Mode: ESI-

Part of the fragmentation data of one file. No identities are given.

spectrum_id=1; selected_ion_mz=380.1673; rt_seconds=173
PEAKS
> 380.1673 999

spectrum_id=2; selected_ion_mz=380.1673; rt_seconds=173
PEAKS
> 61.9884 999
> 202.0788 89

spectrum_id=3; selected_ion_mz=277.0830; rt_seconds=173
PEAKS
> 277.0830 999

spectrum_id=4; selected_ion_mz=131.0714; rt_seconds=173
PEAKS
> 131.0714 999

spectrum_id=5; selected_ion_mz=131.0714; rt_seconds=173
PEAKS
> 131.0714 999
> 85.0659 850

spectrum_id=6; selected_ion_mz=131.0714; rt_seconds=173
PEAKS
> 131.0715 999
> 85.0659 767

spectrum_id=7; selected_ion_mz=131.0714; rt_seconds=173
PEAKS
> 131.0714 999
> 85.0659 770

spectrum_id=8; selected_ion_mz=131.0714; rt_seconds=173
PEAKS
> 131.0716 999
> 85.0660 894

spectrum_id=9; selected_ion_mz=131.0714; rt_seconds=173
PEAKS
> 131.0715 999
> 85.0659 265

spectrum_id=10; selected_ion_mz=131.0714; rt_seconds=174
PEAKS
> 131.0715 999
> 85.0659 307

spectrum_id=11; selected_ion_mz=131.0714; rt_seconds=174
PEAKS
> 131.0715 999
> 85.0659 289

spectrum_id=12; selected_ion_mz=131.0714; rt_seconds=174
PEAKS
> 131.0714 999
> 85.0659 288

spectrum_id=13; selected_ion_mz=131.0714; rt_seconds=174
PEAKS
> 131.0716 999
> 85.0659 302

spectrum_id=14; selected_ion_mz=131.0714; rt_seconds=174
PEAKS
> 131.0716 999
> 85.0660 310

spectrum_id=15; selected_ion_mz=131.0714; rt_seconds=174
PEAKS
> 131.0715 999
> 85.0659 332

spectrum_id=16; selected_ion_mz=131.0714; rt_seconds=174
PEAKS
> 131.0715 999
> 85.0659 310

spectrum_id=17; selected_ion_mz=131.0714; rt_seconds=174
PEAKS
> 131.0715 999
> 85.0659 309

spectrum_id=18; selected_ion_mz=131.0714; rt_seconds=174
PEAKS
> 131.0715 999
> 85.0659 340

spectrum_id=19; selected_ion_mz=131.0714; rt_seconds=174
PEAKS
> 131.0715 999
> 85.0659 390

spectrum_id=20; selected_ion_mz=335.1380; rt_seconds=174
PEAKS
> 335.1381 999

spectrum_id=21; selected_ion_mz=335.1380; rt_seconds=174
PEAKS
> 303.0146 999
> 241.0143 790
> 202.0788 596
> 259.0248 485
> 213.0193 400

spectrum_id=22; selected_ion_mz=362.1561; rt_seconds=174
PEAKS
> 61.9884 999
> 202.0788 109

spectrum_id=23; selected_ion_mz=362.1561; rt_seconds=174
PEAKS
> 61.9884 999
> 202.0788 291

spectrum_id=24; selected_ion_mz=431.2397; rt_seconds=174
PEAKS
> 431.2397 999

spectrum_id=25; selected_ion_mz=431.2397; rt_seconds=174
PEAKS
> 131.0715 999
> 85.0659 304

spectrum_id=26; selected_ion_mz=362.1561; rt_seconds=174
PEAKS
> 362.1566 999
> 361.1613 91

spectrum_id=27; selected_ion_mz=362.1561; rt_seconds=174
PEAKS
> 61.9885 999

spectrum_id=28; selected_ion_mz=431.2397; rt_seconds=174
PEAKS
> 131.0715 999
> 85.0658 45
> 202.0788 44

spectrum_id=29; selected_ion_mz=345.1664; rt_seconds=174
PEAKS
> 345.1665 999
> 158.0822 69

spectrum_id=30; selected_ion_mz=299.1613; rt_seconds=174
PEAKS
> 299.1613 999

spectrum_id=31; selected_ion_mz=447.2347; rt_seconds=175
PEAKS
> 315.1563 999
> 378.1516 387
> 447.2347 258
> 351.1326 248
> 316.1597 157
> 353.1294 69
> 379.1551 64
> 283.1300 41

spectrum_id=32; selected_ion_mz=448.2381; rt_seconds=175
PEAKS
> 447.2347 999
> 448.2380 227

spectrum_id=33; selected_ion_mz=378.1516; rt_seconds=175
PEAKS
> 61.9885 999

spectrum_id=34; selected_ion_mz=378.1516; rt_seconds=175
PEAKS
> 61.9884 999
> 202.0788 146

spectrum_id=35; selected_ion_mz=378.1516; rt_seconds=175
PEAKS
> 61.9885 999
> 202.0788 132

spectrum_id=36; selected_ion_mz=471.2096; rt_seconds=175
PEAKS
> 471.2095 999

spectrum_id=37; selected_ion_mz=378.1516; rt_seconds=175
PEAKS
> 61.9885 999

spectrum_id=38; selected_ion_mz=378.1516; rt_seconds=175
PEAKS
> 61.9884 999
> 202.0788 138

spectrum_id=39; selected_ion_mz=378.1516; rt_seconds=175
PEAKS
> 61.9885 999
> 202.0788 53

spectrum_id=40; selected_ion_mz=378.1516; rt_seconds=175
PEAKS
> 61.9885 999
> 202.0788 168
